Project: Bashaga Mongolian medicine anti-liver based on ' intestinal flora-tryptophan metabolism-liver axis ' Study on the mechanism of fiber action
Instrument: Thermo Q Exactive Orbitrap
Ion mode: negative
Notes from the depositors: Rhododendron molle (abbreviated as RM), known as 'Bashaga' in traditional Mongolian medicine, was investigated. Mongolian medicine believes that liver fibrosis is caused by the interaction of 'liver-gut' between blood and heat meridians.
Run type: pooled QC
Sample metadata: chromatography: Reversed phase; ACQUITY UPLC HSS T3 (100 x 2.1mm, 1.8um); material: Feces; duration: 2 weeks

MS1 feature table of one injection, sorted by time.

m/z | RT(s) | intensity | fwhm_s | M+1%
311.8518 | 12 | 4.7e4 | 54 | -
228.8792 | 14 | 2.2e4 | 11 | -
145.8611 | 18 | 2.1e4 | 41 | -
346.8288 | 20 | 2.1e4 | 13 | -
341.7543 | 25 | 3.2e4 | 48 | -
324.8460 | 29 | 1.2e5 | 52 | -
248.8935 | 29 | 3.2e4 | 33 | -
228.8795 | 31 | 2.3e4 | 15 | -
252.8461 | 33 | 2.2e4 | 22 | -
116.9316 | 38 | 3.9e4 | 30 | -
205.9024 | 38 | 2.8e4 | 22 | -
251.8514 | 38 | 2.7e4 | 22 | -
249.8918 | 40 | 5.0e4 | 52 | -
102.9475 | 42 | 9.8e4 | 54 | -
246.8952 | 42 | 5.0e4 | 50 | -
368.7728 | 42 | 3.4e4 | 46 | -
274.8468 | 42 | 2.1e4 | 20 | -
114.9328 | 44 | 2.8e5 | 39 | -
116.9231 | 44 | 4.6e4 | 20 | -
185.8743 | 44 | 3.2e4 | 48 | -
146.9376 | 46 | 4.9e5 | 54 | -
116.9320 | 46 | 3.6e4 | 13 | -
305.8405 | 46 | 2.6e4 | 48 | -
337.8765 | 46 | 2.4e4 | 17 | -
262.8186 | 46 | 2.2e4 | 11 | -
257.8192 | 49 | 2.2e4 | 30 | -
307.8559 | 51 | 2.2e5 | 54 | -
118.9316 | 51 | 4.2e4 | 13 | -
188.9323 | 51 | 2.8e4 | 13 | -
180.9117 | 55 | 3.0e4 | 26 | -
230.9084 | 57 | 2.8e5 | 10 | -
292.8963 | 57 | 2.8e5 | 15 | -
136.8906 | 57 | 2.3e5 | 15 | -
156.9618 | 59 | 4.3e5 | 8 | -
270.9433 | 59 | 4.2e5 | 8 | -
184.9026 | 59 | 2.1e5 | 15 | -
276.9139 | 59 | 1.5e5 | 12 | -
298.8835 | 61 | 5.0e5 | 8 | -
389.8865 | 61 | 3.9e5 | 8 | -
234.9348 | 61 | 3.6e5 | 8 | -
